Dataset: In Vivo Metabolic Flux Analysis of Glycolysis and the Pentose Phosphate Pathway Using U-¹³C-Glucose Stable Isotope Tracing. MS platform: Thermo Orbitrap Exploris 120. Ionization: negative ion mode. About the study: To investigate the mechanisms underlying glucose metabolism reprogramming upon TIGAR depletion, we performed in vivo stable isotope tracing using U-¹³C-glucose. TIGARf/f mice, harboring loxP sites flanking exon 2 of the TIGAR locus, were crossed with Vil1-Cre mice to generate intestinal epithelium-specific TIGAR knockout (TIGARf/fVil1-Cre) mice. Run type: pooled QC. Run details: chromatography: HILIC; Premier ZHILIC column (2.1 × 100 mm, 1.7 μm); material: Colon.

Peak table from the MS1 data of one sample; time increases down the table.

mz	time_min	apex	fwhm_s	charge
865.3838	7.16	2.4e4	9	2
592.9022	7.16	2.4e4	10	2
817.4380	7.16	2.4e4	7	-
854.3945	7.16	2.3e4	7	1
843.4060	7.16	2.0e4	7	-
622.9123	7.16	2.0e4	9	-
581.9119	7.17	2.7e5	12	1
578.9010	7.17	1.1e5	10	1
562.9347	7.17	1.1e5	8	2
544.4558	7.17	8.9e4	8	1
573.9240	7.17	6.7e4	8	2
577.9027	7.17	5.4e4	11	-
816.4385	7.17	3.9e4	7	2
642.9311	7.17	3.7e4	10	-
827.4282	7.17	3.6e4	7	2
619.8770	7.17	3.3e4	13	-
824.4280	7.17	3.3e4	6	2
566.4352	7.17	2.6e4	8	1
498.9349	7.17	2.4e4	11	-
704.0735	7.17	2.1e4	6	-
532.9680	7.18	1.5e5	8	2
554.9465	7.18	1.1e5	9	2
665.9111	7.18	4.7e4	13	-
587.9311	7.18	4.4e4	13	1
835.4175	7.18	4.4e4	7	2
805.4494	7.18	3.3e4	7	2
669.9217	7.18	2.9e4	13	-
707.9472	7.18	2.5e4	13	1
552.9457	7.18	2.5e4	7	1
783.8712	7.18	2.1e4	15	1
663.9122	7.19	2.0e5	13	-
647.9384	7.19	1.2e5	13	1
597.8921	7.19	5.4e4	12	-
600.8832	7.19	4.5e4	12	1
846.4067	7.19	4.1e4	7	2
745.9056	7.19	3.3e4	14	1
599.8856	7.19	2.9e4	11	-
606.9478	7.19	2.5e4	11	-
761.8806	7.19	2.4e4	14	1
546.9534	7.19	2.3e4	11	-
616.8564	7.19	2.3e4	11	1
641.9291	7.20	1.3e5	12	-
685.8951	7.20	6.8e4	14	1
522.0343	7.20	2.0e4	9	-
681.8850	7.21	2.8e4	11	-
767.8972	7.21	2.2e4	13	-
643.9274	7.22	3.4e4	11	-
717.8470	7.22	2.2e4	13	1
638.0309	7.27	7.9e4	15	-
660.0134	7.31	3.0e4	14	-
740.1877	7.44	4.9e4	21	-
762.1689	7.44	2.1e4	19	1
535.0846	7.78	2.3e4	37	-
